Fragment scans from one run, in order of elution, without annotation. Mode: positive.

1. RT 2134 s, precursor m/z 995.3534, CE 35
833.2729 100
798.2872 44
797.3655 10
637.2666 9
799.3118 8
665.2339 7
965.3542 6
649.3011 6
709.2170 5
439.2125 5
834.3358 5
783.2214 4
769.3225 4
947.3281 4
483.1951 3
453.2461 3
647.2919 3
645.2888 2
636.2323 2
619.2061 2

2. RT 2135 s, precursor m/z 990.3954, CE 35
809.3947 100
810.3186 68
971.9957 62
828.3611 36
972.6108 34
960.3311 28
962.3730 26
765.4868 24
940.3210 23
827.0040 21
928.6022 21
946.5514 20
903.6204 17
832.9592 17
900.0131 16
909.4974 15
547.3641 15
959.2976 14
958.1355 14
850.3574 13
954.3986 13
766.6207 13
791.4169 12
884.8524 11
945.7607 11
944.3357 11
973.5214 11
849.1361 11

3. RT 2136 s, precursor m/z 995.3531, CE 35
833.2639 100
798.2733 43
637.2427 10
799.3566 8
665.2303 7
965.2966 7
709.1740 6
797.2385 6
649.2532 6
439.2947 5
783.2532 5
834.2374 4
769.3461 3
483.1871 3
453.2002 3
947.3246 3
645.2869 3
647.2823 3
619.1669 2
636.1654 2

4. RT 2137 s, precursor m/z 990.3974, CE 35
972.2776 100
809.4689 48
958.3624 41
909.1249 36
810.4515 34
850.4966 32
943.2146 28
828.4379 28
944.2235 27
973.5999 27
928.3248 25
957.4194 24
960.4517 22
900.3948 20
971.2965 20
827.5557 19
946.3749 18
910.6058 17
766.4219 17
962.1873 15
849.3806 15
892.6084 15
959.3339 14
814.2206 13
949.7484 13
829.3906 13
765.4005 13
919.9362 12

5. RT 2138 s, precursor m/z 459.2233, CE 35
211.2003 100
441.2907 64
319.1571 40
423.1819 28
302.1871 26
297.1628 23
399.1259 20
146.0883 20
231.1232 16
440.6641 15
367.3620 14
191.0776 14
175.1683 14
173.9548 12
413.1515 12
431.4083 11
415.2397 9
313.1085 8
245.2319 8
429.2324 8
284.9905 7
397.0913 7
335.0539 7
205.2175 7
193.0797 7
444.3072 5
449.8282 5
416.2313 5

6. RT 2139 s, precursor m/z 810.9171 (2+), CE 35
736.5853 100
680.1116 57
1164.5343 17
722.6002 16
666.0794 14
1165.5754 11
787.8528 10
788.6588 9
737.4727 8
1221.5740 8
793.1646 8
1065.4797 8
994.4365 4
728.0991 4
1066.4952 4
1222.6082 4
801.7003 4
794.1093 3
308.1939 3

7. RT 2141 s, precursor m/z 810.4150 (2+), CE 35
736.5816 100
679.8836 37
680.5256 23
1164.5259 18
787.8939 11
788.5429 10
665.9124 9
737.4212 9
722.4061 9
1065.4409 8
1165.5291 8
723.1048 8
793.1407 7
1221.5715 6
1222.5996 5
666.6136 5
728.0490 4
994.4697 4
801.6416 3
1066.5240 3
308.2180 3
793.9351 3
995.4868 2
671.3463 2

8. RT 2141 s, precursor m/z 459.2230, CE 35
415.1754 100
441.2910 97
319.1516 89
302.0135 66
146.1299 60
211.1431 58
297.1814 44
413.2000 32
423.1314 31
174.0503 31
385.2735 25
327.2792 23
440.6563 22
285.1815 22
399.1617 19
335.1047 19
427.4181 18
431.2575 18
275.1935 17
175.0901 16
450.2744 16
397.1197 16
367.1325 15
444.3376 14
429.2978 13
382.9696 12
316.3909 12
373.3836 11

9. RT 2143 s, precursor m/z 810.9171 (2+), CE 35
736.5880 100
680.0625 49
1164.5067 16
788.0711 15
666.0675 14
1165.5206 10
722.3930 9
737.4465 9
793.1760 9
1065.4690 9
723.0511 8
1221.5923 7
680.9911 6
727.6704 5
1222.6062 4
1066.4010 4
793.9890 4
994.4348 4
801.7010 3
308.1728 2
728.5633 2
1166.5786 2

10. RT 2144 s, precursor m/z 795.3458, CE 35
763.2034 100
601.1813 28
672.2373 28
640.2177 15
633.1492 7
460.2299 4

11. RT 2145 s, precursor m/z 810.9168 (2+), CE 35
736.3856 100
737.0070 68
679.8148 49
680.4666 41
788.1004 31
1164.5457 29
666.0316 21
1165.5625 17
1221.5657 14
722.4107 13
1065.4609 12
723.0208 11
793.6066 11
727.6216 7
1222.6078 7
1066.5011 7
994.4169 6
801.6512 6
792.7695 5
308.2314 4
788.9918 3
995.4709 3
538.3280 3
456.2542 3
671.4559 3
666.9919 3
555.3381 3
780.3433 3

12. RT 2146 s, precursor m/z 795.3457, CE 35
763.2597 100
601.2164 15
672.2375 14
640.2101 8
633.3115 4
460.3054 2

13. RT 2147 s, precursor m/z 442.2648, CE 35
294.9570 100
292.8599 77
259.0133 65
162.9055 29
424.8038 20
276.9827 17
145.0576 17
240.9332 16
216.9398 10
262.8569 9
227.0844 5
223.0424 5
423.9628 4
132.9772 3
310.0805 3
127.0757 3
198.9680 2
262.1902 2

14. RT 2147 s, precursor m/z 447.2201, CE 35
315.2029 100
275.0910 33
245.0778 5
335.2459 5
317.1741 5
438.1738 4
215.1708 3
316.2311 2

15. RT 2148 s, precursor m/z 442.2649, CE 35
294.8886 100
292.8218 74
258.9910 55
163.0043 28
145.0673 16
277.0630 15
240.9563 13
216.8752 10
262.7050 9
222.9754 7
226.9310 6
388.6541 3
127.1573 3
132.9680 3
309.9977 3
199.0519 3

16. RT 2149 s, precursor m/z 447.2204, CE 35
315.2562 100
275.0987 30
316.9862 6
335.1825 5
245.1375 4
215.0739 3

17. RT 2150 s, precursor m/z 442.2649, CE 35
294.8754 100
292.8758 76
259.0204 67
162.9221 28
424.6637 23
276.9144 18
145.0023 18
241.0129 16
262.7599 10
217.0217 9
222.9963 7
292.1699 6
226.9501 5
388.7044 4
199.0532 3
127.0899 3
133.0444 3
310.1811 2

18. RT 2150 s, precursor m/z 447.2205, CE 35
315.2139 100
275.1639 23
317.1175 6
335.0627 5
245.0923 5
215.2019 3
316.2431 2
438.4349 2
429.2985 2

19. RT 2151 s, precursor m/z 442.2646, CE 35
295.0226 100
292.8474 91
258.9928 69
162.9336 33
424.7680 22
277.0282 19
144.9721 19
216.9353 12
241.1819 11
294.3580 9
263.0440 8
223.0084 7
226.9853 6
310.1352 3
133.0468 3
388.8198 3
199.0629 3
127.0125 3

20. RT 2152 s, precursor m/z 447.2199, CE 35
315.2394 100
275.0691 30
245.1165 7
335.2583 6
438.2214 6
215.0582 4
303.0961 3
317.2397 3

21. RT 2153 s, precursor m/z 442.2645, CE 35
295.0656 100
292.8712 87
258.9701 71
162.9158 37
424.7351 21
276.8606 20
145.0532 17
241.0918 13
217.0374 11
262.8368 8
223.0297 6
226.9723 6
310.0051 4
127.0690 4
199.0399 4
388.3979 3
133.0541 3

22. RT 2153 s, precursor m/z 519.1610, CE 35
459.1101 100
379.1431 80
319.1044 35
362.0867 22
305.2025 17
234.0842 17
174.0851 10
399.2411 10
259.0547 10
415.2595 9
302.1179 8
475.2868 8
146.0467 8
357.1706 5
301.1365 5
501.1362 4
275.2513 2

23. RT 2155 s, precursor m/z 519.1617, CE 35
459.1038 100
379.2004 87
319.1133 37
362.1017 23
305.2856 12
234.1443 12
174.0961 11
146.0591 9
302.1733 8
415.3287 8
399.2123 8
361.2606 5
259.0767 5
475.1970 5
501.1973 4
301.2283 3

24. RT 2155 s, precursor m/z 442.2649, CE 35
292.9737 100
295.1254 60
258.9610 56
424.2766 45
162.9095 30
398.2960 20
432.8739 19
144.9958 17
241.0612 16
414.2425 14
227.0328 13
262.8606 12
217.0667 12
309.3118 11
277.2172 11
417.8628 10
222.8643 10
280.2437 9
425.0252 9
399.3744 8
292.2806 8
291.3503 7
396.4115 7
434.3486 7
427.1010 7
360.7145 7
394.8214 6
368.2931 5

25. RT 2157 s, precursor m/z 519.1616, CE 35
459.1193 100
379.0867 93
319.1533 34
362.2123 26
305.0888 15
174.1551 13
234.0950 13
146.1643 10
302.1917 9
415.1968 8
399.2659 6
259.2003 5
501.2571 3
361.1552 3
475.1863 3

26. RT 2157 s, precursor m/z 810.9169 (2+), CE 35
736.5700 100
679.8125 30
680.4786 26
1164.5269 17
788.1072 17
666.0580 15
722.6533 14
737.4087 12
1165.5759 11
1065.4899 8
1221.4893 7
793.5891 7
1222.5446 6
1066.4998 4
801.6685 4
994.4828 4
727.7715 4
792.7850 3
728.5281 3
308.2033 3
789.0634 3

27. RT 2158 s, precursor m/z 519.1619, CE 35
459.2059 100
379.0833 84
319.1727 34
362.0839 27
174.0782 13
234.0671 13
146.1365 9
302.1883 8
305.1288 6
399.1826 6
415.2112 5
361.0674 3
501.1052 3
475.2183 2
259.1451 2

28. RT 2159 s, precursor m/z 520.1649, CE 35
460.1103 100
380.2090 70
320.1979 23
363.0842 22
379.0690 20
361.9721 15
319.1013 13
459.0869 12
235.1166 8
174.1529 8
400.2078 7
303.1437 7
302.0700 6
146.0911 6
175.2071 6
233.9944 5
502.1641 5
305.1276 4
416.3130 4
147.0189 3
306.1674 3
492.3210 3
390.1855 2
476.1902 2

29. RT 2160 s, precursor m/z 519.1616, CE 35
379.1643 100
459.1915 94
319.1083 33
362.1914 24
234.1392 12
174.1066 11
302.1721 8
146.1852 8
361.3883 5
399.2512 4
305.1468 4
415.2468 3

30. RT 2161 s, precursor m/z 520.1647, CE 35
460.2277 100
380.1791 69
320.1637 29
363.0883 27
379.0933 23
319.0696 16
459.2552 14
362.1595 11
302.2146 10
303.1590 10
234.0738 9
174.1144 9
145.9870 9
400.3157 7
492.1782 7
175.1493 7
305.1669 6
416.1726 6
502.2366 5
235.0824 5
147.0766 4
399.3693 4
357.8988 3
476.2202 3
255.1609 3
306.1713 2
491.2648 2
445.7204 2

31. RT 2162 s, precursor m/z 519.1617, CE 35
379.1085 100
459.1225 91
319.1738 35
362.1179 19
234.1138 13
174.1468 11
146.0733 10
302.1968 8
361.3746 6
399.2261 5
305.0663 5
415.1962 3
501.2796 3

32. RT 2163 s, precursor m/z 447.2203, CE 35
315.2000 100
275.1533 20
303.1428 3
355.2883 3
316.1395 3
317.1275 3
245.1543 2

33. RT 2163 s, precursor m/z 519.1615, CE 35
459.1377 100
379.1838 98
319.1276 37
362.1503 30
234.1799 13
174.1593 12
302.1235 12
146.1163 8
305.2363 5
399.2106 4
361.1035 4
415.1769 4
301.1069 3
501.1519 2

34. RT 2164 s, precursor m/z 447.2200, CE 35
315.1862 100
275.0865 13
245.1205 3
429.0943 3
317.1493 2

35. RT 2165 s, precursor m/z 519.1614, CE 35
459.1096 100
379.1022 94
319.0882 38
362.1427 27
234.1628 13
174.1324 12
302.1680 12
146.1710 8
399.2728 8
305.2051 6
361.2997 5
415.1807 4
501.2385 4
461.3768 3
301.2910 2

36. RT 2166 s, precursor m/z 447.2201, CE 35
315.1974 100
275.0617 14
429.3092 4
335.0069 3
245.0369 3
267.1672 2
317.1345 2

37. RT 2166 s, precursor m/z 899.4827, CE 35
753.3284 100
679.4834 63
460.1293 55
855.4095 46
678.5739 37
881.3886 34
737.4603 20
607.2454 17
460.9977 16
759.1692 14
880.7264 13
801.1837 12
741.3421 11
768.4391 11
459.2534 11
795.4106 10
871.3012 10
458.4083 9
867.2298 8
869.2414 8
670.8968 8
754.4460 8
747.2906 7
748.0214 7
863.3273 7
647.3756 6
819.4946 6
651.3799 6

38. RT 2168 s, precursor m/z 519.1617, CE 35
379.1974 100
459.1017 51
501.3387 36
319.1124 20
362.1477 15
461.3359 13
491.0753 11
399.3862 11
474.8563 11
475.4598 10
174.2242 9
234.1783 9
431.4902 8
476.3909 7
373.3518 7
187.1177 7
305.2595 7
357.3144 6
361.1919 6
429.1808 5
302.1757 5
145.9561 5
331.0891 5
502.2642 4
504.1342 4
377.1215 4
275.1421 4
480.8967 4

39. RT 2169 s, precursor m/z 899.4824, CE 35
679.5031 100
460.1950 40
881.2410 39
678.4507 31
855.2820 30
753.3025 27
459.0917 22
737.3117 15
867.2203 12
809.0929 11
880.3159 11
851.3710 9
747.1312 9
719.3786 8
742.1807 8
686.2212 7
736.0684 7
607.1395 7
767.6801 7
856.4534 7
689.1948 6
853.3314 6
829.2758 6
672.0150 6
461.2686 6
801.2598 6
870.3318 6
795.5610 6

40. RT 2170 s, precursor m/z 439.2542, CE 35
421.1740 100
395.2364 39
277.2437 36
411.2730 35
379.1860 31
259.2668 29
393.4722 29
409.3087 25
412.2074 20
317.1631 19
353.0480 19
265.2529 17
424.2381 17
308.7867 15
203.1416 14
147.0250 14
396.2191 12
319.3462 11
165.0023 10
301.2754 10
267.2214 10
322.8646 10
358.3124 9
211.0894 9
351.3768 9
369.0476 9
249.0357 9
128.0734 8

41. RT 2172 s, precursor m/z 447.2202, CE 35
315.1810 100
275.0717 53
429.2055 23
317.1628 18
357.2997 13
267.1778 11
335.1216 11
438.4181 9
215.0991 6
411.2919 5
403.2666 5
245.0254 4
285.3587 3
322.8182 3
417.3606 3
432.2161 3
419.2787 2

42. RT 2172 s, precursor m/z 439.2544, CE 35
421.2083 100
203.1721 41
324.2048 37
277.2159 35
411.1756 28
417.3217 25
379.1105 22
425.3132 21
296.7892 19
424.3829 16
423.4596 14
321.0977 14
381.2783 13
401.7525 12
422.2028 11
430.0375 11
407.0321 11
380.3964 10
309.0126 9
429.0465 9
205.2065 9
225.1493 9
392.8487 9
412.3811 9
177.1942 8
298.0215 8
397.3646 8
420.4095 8

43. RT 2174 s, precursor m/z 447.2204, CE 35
315.2731 100
275.1580 50
357.3018 20
317.1412 17
429.1344 13
438.3539 12
335.2666 10
416.9695 9
244.9837 8
324.9232 6
215.1724 5
267.3050 5
411.3719 4
399.1805 4
373.2132 3
423.3310 3
419.3055 3
403.0287 2
154.8222 2

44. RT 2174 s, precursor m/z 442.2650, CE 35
424.4795 100
295.0511 42
293.0207 24
258.8222 10
414.2316 10
240.1636 7
406.1206 7
382.2560 7
427.8897 7
262.2417 5
354.2965 5
344.7356 5
396.2323 5
262.9006 5
398.2635 5
145.1279 4
279.8235 4
367.4297 4
303.8088 4
399.4657 4
336.2982 4
338.2480 3
397.2315 3
407.3457 3
310.1705 3
334.2038 3
309.2760 3
394.3946 3

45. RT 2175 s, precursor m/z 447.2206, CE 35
315.2236 100
275.1392 43
429.2545 26
357.2353 17
317.1821 11
438.1185 8
335.1004 8
417.0619 7
245.1521 6
381.2275 5
338.6525 5
411.3031 4
360.9714 4
399.2269 4
390.6798 3
432.9121 3
332.3357 3
333.1104 3
203.1031 3
316.0300 3
435.0941 3
373.2385 3
366.3798 2
355.2785 2
329.8983 2
404.3249 2
371.4425 2
430.3719 2

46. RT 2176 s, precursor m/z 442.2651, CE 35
424.3598 100
427.2811 45
398.1963 33
372.3951 28
401.0224 26
339.3699 25
280.2007 24
396.1624 24
406.3483 21
414.3395 21
418.2280 20
357.3159 20
428.2435 19
212.0869 19
413.0842 17
433.7264 17
367.2445 17
371.2828 17
410.3181 16
338.3315 15
279.2955 15
240.1983 15
415.1752 14
390.3906 13
369.9971 13
187.0652 12
396.8935 11
312.3325 11

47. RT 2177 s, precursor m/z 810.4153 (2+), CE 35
736.5898 100
680.0388 51
788.0871 17
1164.5348 16
722.6415 14
666.0674 13
1165.5719 9
793.6212 8
1065.4596 7
1221.5676 7
737.4528 6
727.6390 5
681.0031 5
1222.5881 4
801.7254 4
1066.5017 4
994.4346 4
792.8055 3
308.1860 2

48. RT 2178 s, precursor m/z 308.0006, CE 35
280.0706 100
244.0705 94
265.9520 52
201.9856 31
245.0493 13
209.0901 9
174.9906 9
208.0782 8
180.1379 3
223.0174 3
216.0531 2
238.1044 2

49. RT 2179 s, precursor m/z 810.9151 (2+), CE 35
736.3691 100
737.0134 74
679.8269 50
680.4827 40
1164.5006 27
788.1154 24
722.6255 22
1165.5193 16
665.8996 15
793.4930 13
1065.4246 13
1221.5898 12
666.5276 10
1222.5950 7
801.7167 7
994.4832 7
727.7004 6
1066.5127 6
792.7393 5
308.1611 4
538.2968 4
995.5295 4
713.9149 3
728.6624 3
609.4260 2
439.1833 2
788.9343 2
1166.6334 2

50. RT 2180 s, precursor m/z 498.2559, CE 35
462.9384 100
480.4308 30
454.2110 16
444.9045 16
481.3401 16
215.1656 13
230.9596 8
376.7679 7
335.2149 7
482.4307 6
470.1495 6
474.1476 5
483.2408 5
249.1825 5
476.1934 4
316.8667 4
341.0228 4
417.7448 4
469.3132 4
488.7525 4
408.8401 3
475.1164 3
471.1953 3
169.2086 3
467.5349 3
359.0630 3
466.9243 3
455.2730 3

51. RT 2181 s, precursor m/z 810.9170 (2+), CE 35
736.3472 100
680.0771 82
737.0213 70
1164.5520 28
788.1027 26
666.1286 21
1165.5950 14
722.4011 14
1221.5759 13
1065.5242 13
723.0154 13
793.1702 12
727.8671 11
680.9850 7
994.4138 6
801.6902 5
1066.5311 5
1222.6198 5
794.0454 5
308.2007 5
995.3860 4
456.2266 3
671.4887 3
788.9877 3
1166.6047 3
538.3654 3
1358.5825 2
713.6416 2

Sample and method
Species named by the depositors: Eucommia ulmoides
Instrument: LTQ-FT (Thermo Fisher Scientific)
Sample: organism: Eucommia ulmoides; tissue: leaf; isolate: KDRI2022_SE33_EU0001
Project: Eucommia ulmoides leaf metabolite analysis
